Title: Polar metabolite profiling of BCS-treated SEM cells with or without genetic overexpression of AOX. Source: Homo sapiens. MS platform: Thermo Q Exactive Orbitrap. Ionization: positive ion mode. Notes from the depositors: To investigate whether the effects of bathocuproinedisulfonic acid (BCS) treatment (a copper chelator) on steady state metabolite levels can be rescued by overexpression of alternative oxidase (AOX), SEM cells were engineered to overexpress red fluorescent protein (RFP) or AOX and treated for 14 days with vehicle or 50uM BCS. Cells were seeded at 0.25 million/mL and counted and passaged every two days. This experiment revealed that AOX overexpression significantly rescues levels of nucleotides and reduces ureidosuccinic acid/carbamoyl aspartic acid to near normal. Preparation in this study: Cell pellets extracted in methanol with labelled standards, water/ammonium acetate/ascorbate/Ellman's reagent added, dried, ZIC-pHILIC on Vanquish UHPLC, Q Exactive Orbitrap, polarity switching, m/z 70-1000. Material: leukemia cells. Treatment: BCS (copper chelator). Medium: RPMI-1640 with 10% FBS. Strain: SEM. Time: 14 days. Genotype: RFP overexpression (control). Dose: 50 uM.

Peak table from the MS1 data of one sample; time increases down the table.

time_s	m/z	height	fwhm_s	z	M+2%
12	130.164	3.5e4	16	-	-
38	237.195	5.2e5	57	1	-
58	182.190	2.8e5	43	1	-
58	199.216	5.8e4	33	-	-
61	211.180	4.6e4	62	-	-
95	171.101	3.5e4	37	-	-
101	771.506	8.3e4	6	-	-
101	219.056	7.3e4	5	-	-
103	766.554	5.5e5	6	1	-
103	885.539	4.7e5	6	1	-
103	884.534	4.3e5	6	-	-
103	339.287	3.5e5	8	-	-
103	816.567	3.1e5	5	-	-
103	909.539	2.8e5	6	-	-
103	280.262	2.5e5	9	-	-
103	387.287	1.9e5	6	-	-
103	389.303	9.5e4	6	-	-
103	361.272	8.7e4	6	-	-
104	87.839	4.2e5	7	-	-
104	603.532	4.1e5	10	1	-
104	901.337	4.1e5	6	-	-
104	100.509	3.4e5	6	-	-
104	599.501	2.4e5	7	-	-
104	876.550	2.1e5	6	-	-
104	865.570	1.7e5	4	1	-
104	87.950	1.6e5	7	-	-
104	810.521	1.2e5	6	-	-
104	930.600	1.1e5	6	-	-
104	87.837	9.7e4	7	-	-
106	658.287	5.1e5	7	1	-
106	84.283	4.4e5	13	-	-
106	882.594	4.1e5	12	1	-
106	81.393	4.1e5	16	-	-
106	884.605	4.1e5	9	-	-
106	429.286	3.6e5	7	-	-
106	880.580	3.2e5	9	-	-
106	660.551	3.1e5	6	-	-
106	662.567	2.9e5	6	-	-
106	83.616	2.8e5	7	-	-
106	637.300	2.6e5	6	-	-
106	443.302	1.7e5	6	-	-
106	83.728	1.4e5	6	-	-
106	313.272	1.1e5	4	-	-
107	738.537	4.8e5	16	1	-
107	722.505	4.2e5	7	-	-
107	758.211	2.6e5	10	-	-
107	688.258	2.4e5	7	-	-
107	85.170	2.3e5	9	-	-
107	685.195	2.3e5	6	-	-
107	80.501	2.2e5	6	-	-
107	89.617	1.8e5	7	-	-
107	502.242	1.5e5	9	-	-
109	730.567	5.5e5	18	-	-
109	85.394	5.3e5	9	-	-
109	820.613	5.0e5	13	1	-
109	87.175	4.8e5	7	-	-
109	818.598	3.6e5	13	-	-
109	89.840	3.5e5	18	-	-
109	92.732	3.4e5	12	-	-
109	764.549	3.2e5	9	-	-
109	83.616	2.8e5	6	-	-
109	686.192	2.6e5	6	-	-
109	85.505	2.6e5	12	-	-
109	547.520	2.4e5	7	-	-
109	78.502	2.1e5	6	-	-
110	87.062	5.4e5	9	-	-
110	87.397	4.9e5	10	-	-
110	778.529	4.9e5	9	-	-
110	822.629	4.7e5	10	-	-
110	82.951	4.7e5	9	-	-
110	820.577	4.7e5	9	1	-
110	678.498	4.5e5	13	-	-
110	864.633	4.3e5	15	-	-
110	870.985	4.3e5	6	-	-
110	406.997	4.2e5	7	-	-
110	84.731	3.6e5	13	-	-
110	462.965	3.5e5	6	-	-
110	334.309	3.5e5	9	-	-
110	740.550	3.3e5	9	-	-
110	755.564	3.1e5	15	-	-
110	92.508	3.1e5	9	-	-
110	88.288	2.4e5	7	-	-
110	90.064	2.3e5	6	-	-
110	81.617	2.1e5	9	-	-
110	700.520	1.7e5	7	-	-
110	92.844	1.6e5	9	-	-
111	742.568	5.4e5	10	-	-
111	776.570	4.7e5	10	-	-
111	350.303	4.4e5	13	-	-
111	692.513	3.7e5	9	-	-
111	728.515	3.7e5	10	-	-
111	733.584	3.5e5	15	-	-
111	87.061	2.8e5	10	-	-
111	313.320	2.6e5	10	-	-
111	85.397	2.5e5	7	-	-
111	84.730	2.3e5	9	-	-
111	86.065	2.1e5	10	-	-
111	82.955	1.8e5	10	-	-
113	421.316	5.0e5	6	-	-
113	388.210	4.6e5	10	-	-
113	81.617	4.2e5	12	-	-
113	184.069	3.6e5	16	-	-
113	305.246	3.4e5	10	-	-
113	437.371	2.5e5	9	-	-
113	731.569	2.5e5	18	-	-
113	81.729	1.7e5	7	-	-
114	319.225	5.0e5	7	-	-
114	410.372	4.6e5	10	-	-
114	281.173	4.4e5	12	-	-
114	277.199	4.2e5	12	-	-
114	415.209	3.7e5	12	-	-
114	460.201	3.2e5	28	-	-
114	368.262	3.1e5	7	-	-
114	366.298	2.8e5	10	-	-
114	414.225	2.8e5	9	-	-
114	78.173	2.7e5	16	-	-
114	331.001	2.6e5	9	-	-
114	269.210	2.3e5	12	-	-
114	386.324	2.2e5	7	-	-
114	83.062	1.9e5	10	-	-
114	255.122	1.9e5	10	-	-
114	296.256	1.8e5	9	-	-
114	115.075	1.7e5	25	-	-
116	87.734	5.2e5	9	-	-
116	260.164	5.0e5	9	-	-
116	530.286	4.5e5	10	-	-
116	310.221	4.4e5	6	-	-
116	749.574	4.3e5	21	-	-
116	265.179	4.2e5	9	-	-
116	729.584	4.2e5	12	-	-
116	294.226	4.1e5	6	-	-
116	785.642	4.1e5	13	-	-
116	205.158	3.7e5	12	-	-
116	387.191	3.6e5	10	-	-
116	354.246	3.5e5	6	-	-
116	890.651	3.0e5	7	-	-
116	439.350	2.9e5	10	-	-
116	424.025	2.5e5	6	-	-
116	648.623	2.5e5	28	-	-
116	233.153	2.4e5	7	-	-
116	303.230	2.3e5	12	-	-
116	664.452	2.2e5	18	-	-
116	195.137	2.2e5	15	-	-
116	749.612	2.1e5	21	-	-
117	501.113	4.9e5	12	-	-
117	162.076	4.6e5	6	-	-
117	256.226	4.3e5	10	-	-
117	106.013	4.0e5	7	-	-
117	279.179	3.7e5	7	-	-
117	237.184	2.5e5	9	-	-
117	249.184	2.3e5	7	-	-
117	737.574	2.3e5	13	-	-
117	123.116	1.9e5	16	-	-
119	209.153	5.3e5	10	-	-
119	811.660	5.2e5	19	-	-
119	290.170	5.0e5	6	-	-
119	117.091	4.4e5	12	-	-
119	101.059	4.4e5	12	-	-
119	972.725	3.7e5	12	1	-
119	175.148	3.7e5	15	-	-
119	278.093	3.6e5	7	-	-
119	225.195	3.2e5	7	-	-
119	242.211	2.9e5	12	-	-
119	359.147	2.6e5	9	-	-
119	316.210	2.6e5	9	-	-
119	137.096	2.2e5	9	-	-
119	508.374	1.8e5	9	-	-
120	330.335	4.5e5	7	-	-
120	235.153	4.3e5	7	-	-
120	255.158	3.9e5	9	-	-
120	326.251	3.6e5	9	-	-
120	167.106	3.5e5	7	-	-
120	487.097	3.5e5	10	-	-
120	370.277	3.2e5	7	-	-
120	331.116	2.8e5	10	-	-
120	269.138	2.8e5	9	-	-
120	202.143	2.3e5	7	-	-
120	197.153	2.3e5	10	-	-
120	315.226	2.2e5	10	-	-
120	272.185	2.1e5	19	-	-
120	759.625	1.8e5	13	-	-
120	541.145	1.8e5	6	-	-
120	139.111	1.7e5	19	-	-
120	799.660	1.5e5	10	-	-
120	128.143	1.4e5	109	-	-
122	207.158	5.1e5	7	-	-
122	366.152	5.1e5	7	-	-
122	502.291	4.0e5	10	-	-
122	225.148	2.8e5	9	-	-
122	234.133	2.8e5	10	-	-
122	173.080	2.6e5	13	-	-
122	221.138	2.5e5	9	-	-
122	482.322	2.4e5	9	-	-
122	249.169	2.1e5	6	-	-
122	211.132	2.0e5	16	-	-
122	359.369	2.0e5	15	-	-
122	125.071	1.2e5	100	-	-
123	380.162	5.3e5	9	-	-
123	200.164	5.0e5	10	-	-
123	241.169	3.3e5	9	-	-
